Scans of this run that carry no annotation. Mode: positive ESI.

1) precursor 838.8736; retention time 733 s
**++++ (> 60 %)** 226.9515 173.0783
**+++ (25–60 %)** 702.8610 566.8860
**++ (5–25 %)** 789.5363 770.8491 703.8717 685.4261 634.8781 504.3431 498.8990 432.9264 431.9189 430.9141 368.9594 362.9246 300.9766 294.9335 227.9534 223.1005 175.0824 158.9631

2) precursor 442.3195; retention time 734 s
**++++ (> 60 %)** 440.5029 439.5136 399.2558 359.2432 129.9881
**+++ (25–60 %)** 439.2990 439.2330 406.7174 384.2506 315.1617 300.1521 261.1335 121.0629

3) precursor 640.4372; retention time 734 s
**++++ (> 60 %)** 638.6794 520.5635 483.2566 304.9805 283.2566 226.9491
**+++ (25–60 %)** 638.3807 637.9081 570.3069 569.3088 504.9331 469.9503 430.9111 420.8108 409.1409 405.8511 401.9320 371.2141 337.1382 265.9629 238.8851 162.9959

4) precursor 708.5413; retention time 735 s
**++++ (> 60 %)** 663.4511 495.2654
**+++ (25–60 %)** 664.4542 551.3265 496.2652
**++ (5–25 %)** 665.4542 607.3898 553.3359 552.3294 440.2047 439.2018 383.1414
**+ (≤ 5 %)** 705.4267 704.4166 666.4577 608.3915 497.2715 363.1726

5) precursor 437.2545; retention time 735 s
**++++ (> 60 %)** 355.1135 320.8620 312.6768 262.1504 234.0532 151.9799
**+++ (25–60 %)** 435.2675 435.2310 435.1728 434.2647 395.1111 371.1523 368.9437 353.7948 351.0977 319.7358 243.1199 207.0899 183.2143 183.0958 165.0140

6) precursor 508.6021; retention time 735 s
**++++ (> 60 %)** 506.5472 505.5374 442.2959 441.2928 437.2439
**+++ (25–60 %)** 506.3286 505.8228 505.2322 475.3145 440.9577 439.1390 433.7419 371.1554 367.2143 307.1176 254.2833 243.1169 217.0665 186.0859 182.1815 169.0826 151.1102

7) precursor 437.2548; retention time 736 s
**++++ (> 60 %)** 434.2851
**+++ (25–60 %)** 435.1812 435.0941 419.1019 389.8445 388.8472 353.1402 331.2088 320.8648 313.1414 270.7741 192.9422 158.9639

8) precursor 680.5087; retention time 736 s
**++++ (> 60 %)** 663.4522 495.2654
**+++ (25–60 %)** 664.4554 496.2685 439.1998
**++ (5–25 %)** 666.4791 665.4555 613.3461 608.3947 607.3882 552.3301 551.3283 497.2687 383.1430
**+ (≤ 5 %)** 649.3114 602.3913 553.3387 496.4141 494.7496 440.1995 226.9546 158.9639

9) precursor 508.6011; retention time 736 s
**++++ (> 60 %)** 505.5440
**+++ (25–60 %)** 506.5488 504.2488 464.5222 451.7832 438.2828 371.1639 363.7906 337.1453 329.1858 318.7972 307.9727 297.1566 270.3159 232.9799
**++ (5–25 %)** 467.2582 445.0371 442.2458 437.3092 284.2984 175.9483 129.9834

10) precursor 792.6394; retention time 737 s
**++++ (> 60 %)** 130.1575
**+++ (25–60 %)** 709.3782 685.4417 463.7790 463.2794 136.1105
**++ (5–25 %)** 790.4584 727.4647 711.3790 710.3872 687.5319 686.4376 660.7753 460.2946 430.9120 362.9254 265.9588 226.9496 158.9726 126.1084 125.1041 105.0723

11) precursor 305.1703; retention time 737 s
**++++ (> 60 %)** 303.2283 303.1165
**+++ (25–60 %)** 263.8676 129.9892

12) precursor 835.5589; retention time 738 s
**++++ (> 60 %)** 173.0781
**+++ (25–60 %)** 226.9515
**++ (5–25 %)** 773.4992 771.4828 702.8575 634.8760 566.8878 430.9113 362.9239 294.9442 174.0806 158.9650
**+ (≤ 5 %)** 770.8312 685.4309 522.6043 469.3387 430.9622 419.1391 295.9337 176.1458 175.1172 171.0629

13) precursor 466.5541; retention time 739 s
**++++ (> 60 %)** 464.1882 463.7784 265.9631 129.9855
**+++ (25–60 %)** 464.7816 464.3130 464.2772 450.4523 428.2852 428.2481 411.2043 398.9933 373.7065 368.1801 362.9223 329.1192 284.8223 284.1074 243.1295 242.2873 215.1069 172.1159

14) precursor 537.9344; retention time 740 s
**++++ (> 60 %)** 536.1696 535.3269 226.9488
**+++ (25–60 %)** 536.3337 520.1385 519.1460 505.0956 503.1094 496.9256 495.5293 470.2442 401.9338 345.0062 344.9781 330.8454 299.0626 281.0516 268.9634 265.9597 158.9626 149.0442 122.0941

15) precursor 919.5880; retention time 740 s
**++++ (> 60 %)** 257.1000
**+++ (25–60 %)** 259.0767
**++ (5–25 %)** 686.4476 685.4266 677.9655 647.6195 523.5779 522.5932 508.9407 430.9168 362.9297 315.1768 294.9315 261.1328 261.1094 258.1036 257.1621 256.1636 256.0808 255.2056 242.9248 226.9528

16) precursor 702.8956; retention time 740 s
**++++ (> 60 %)** 430.9146
**+++ (25–60 %)** 663.4524 566.8900 495.2661 362.9264 226.9518 158.9627
**++ (5–25 %)** 699.9865 634.8843 607.3943 551.3320 498.8993 439.2048 432.9072 431.9139 401.9446 346.1649 290.1222 289.0993 265.9641 227.9528 91.0588

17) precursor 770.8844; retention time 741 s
**++++ (> 60 %)** 226.9509
**+++ (25–60 %)** 430.9134 158.9626 108.0811
**++ (5–25 %)** 768.6355 766.5460 702.8660 701.3954 634.8766 593.2711 566.8824 501.8743 498.9764 498.9016 441.7674 441.2624 362.9291 264.1323 256.9697 227.9546 109.0831 66.0428

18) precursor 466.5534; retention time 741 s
**++++ (> 60 %)** 464.3102 463.7769 463.2992 265.9611
**+++ (25–60 %)** 464.7806 464.4578 464.2814 464.1854 463.8705 262.0988 261.1140 258.1545 242.2551 227.1967 226.9540 158.9654 133.0871 98.8561
**++ (5–25 %)** 427.2832 300.9866 186.0859 165.0140

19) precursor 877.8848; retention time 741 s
**++++ (> 60 %)** 217.1031
**+++ (25–60 %)** 226.9506
**++ (5–25 %)** 875.4900 815.5018 741.8672 698.5060 605.9041 529.0325 469.9265 456.8515 431.9079 430.9113 265.9616 245.0723 227.9578 218.1127 214.0893 213.1470 213.0746 199.8325 162.0065 158.9613

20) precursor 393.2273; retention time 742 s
**++++ (> 60 %)** 226.9611 189.0922
**+++ (25–60 %)** 391.1845 359.0811 349.1731 317.1405 281.1703 215.0194 190.0868 158.9628

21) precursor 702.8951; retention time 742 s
**++++ (> 60 %)** 430.9149 226.9526
**+++ (25–60 %)** 566.8907 495.2653 362.9273
**++ (5–25 %)** 699.3802 692.8124 663.4564 632.5920 551.3248 499.9053 498.9054 431.9258 362.9640 345.1723 307.1145 299.0844 294.9381 234.0444 224.9352 189.1798 158.9634

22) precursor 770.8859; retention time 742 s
**++++ (> 60 %)** 430.9161 226.9518
**+++ (25–60 %)** 498.9045 158.9632 108.0803
**++ (5–25 %)** 768.5164 767.5128 723.5129 702.8547 634.8797 601.2838 566.8931 469.9230 441.2508 432.9113 363.9231 362.9241 311.9211 294.9427 291.9625 129.9881 108.1046

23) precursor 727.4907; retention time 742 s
**++++ (> 60 %)** 686.4401 685.4369
**++ (5–25 %)** 687.4431 226.9522
**+ (≤ 5 %)** 725.4625 703.4472 158.9615

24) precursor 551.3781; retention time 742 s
**++++ (> 60 %)** 548.5789 508.5412 481.2589 226.9511
**+++ (25–60 %)** 549.5721 532.5771 527.9811 509.5456 482.2580 460.2140 430.9189 375.7095 356.2398 350.9601 282.3226 256.2675 249.9374 244.8951 233.7948 177.1144 158.9634 122.0985

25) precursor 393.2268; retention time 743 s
**++++ (> 60 %)** 391.1824 391.0830 323.1501 235.1322 226.9524 158.9631 150.0237 149.0261
**+++ (25–60 %)** 391.2593 386.9112 333.1563 296.3271 271.0787

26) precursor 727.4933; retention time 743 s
**++++ (> 60 %)** 685.4338
**+++ (25–60 %)** 686.4404
**++ (5–25 %)** 725.4542 723.6030 687.4438 657.3771 226.9483 211.9460 158.9605
**+ (≤ 5 %)** 539.9124 479.0049 430.9139 393.3648 364.9604 362.9209 327.7522 307.1979 265.9619 216.9170 205.0818 155.0320 144.9826

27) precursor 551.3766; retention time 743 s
**++++ (> 60 %)** 508.5457 481.2556
**+++ (25–60 %)** 549.5812 549.3368 548.5826 523.1314 503.2484
**++ (5–25 %)** 549.6531 548.3630 540.3517 509.5420 483.2606 466.2651 417.1995 381.1516 310.3133 298.3431 294.9427 287.1642 281.9346 252.2642 199.0991

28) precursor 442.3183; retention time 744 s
**++++ (> 60 %)** 440.5067 439.5153 439.2520 392.2605 352.3105 304.9664 265.1617 240.9344 217.0958 171.0627 158.9714 128.9577
**+++ (25–60 %)** 440.3401 399.2115 267.2656

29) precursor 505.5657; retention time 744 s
**++++ (> 60 %)** 437.2443
**+++ (25–60 %)** 503.2794 441.2964 289.1368 243.1138 184.8881 142.0648
**++ (5–25 %)** 502.2713 460.2776 459.2198 438.2455 436.7518 388.8354 371.1218 365.1201 289.6954 288.2814 286.3049 268.9702 256.2940 254.2878 166.1561

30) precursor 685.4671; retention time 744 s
**++++ (> 60 %)** 683.4333
**++ (5–25 %)** 682.4500 614.3475 362.9217 227.9568 226.9500 189.0914 158.9598
**+ (≤ 5 %)** 602.1404 566.8904 554.9109 434.9931 402.9444 375.2453 369.8873 342.9713 283.2684 270.9829 197.9741 142.9385 122.0993 90.9759

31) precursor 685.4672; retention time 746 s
**++++ (> 60 %)** 683.4340
**++ (5–25 %)** 683.5120 682.3655 645.4102 617.4211 614.3397 595.0221 481.2615 430.0886 417.3462 409.2153 407.2051 404.9796 362.9204 311.9335 257.1027 243.9605 226.9518 189.0885 158.9707 149.0522 135.0797

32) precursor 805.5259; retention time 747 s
**++++ (> 60 %)** 607.2909 533.2584 226.9504
**+++ (25–60 %)** 803.4797 772.5165 770.8602 731.4486 608.2885 596.3827 589.2800 566.8860 537.9107 536.2722 534.2568 498.8979 469.9231 430.9202 401.9361 362.9284 336.9287 301.1342 265.9659

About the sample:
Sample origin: Cyanobacteria
Acquired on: maXis
Study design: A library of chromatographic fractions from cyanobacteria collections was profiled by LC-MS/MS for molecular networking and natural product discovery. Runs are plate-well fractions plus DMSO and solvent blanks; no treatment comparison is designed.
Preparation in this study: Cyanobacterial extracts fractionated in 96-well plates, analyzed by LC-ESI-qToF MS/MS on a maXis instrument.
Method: LC-ESI-qToF MS/MS, maXis
Study: Cyanobacteria
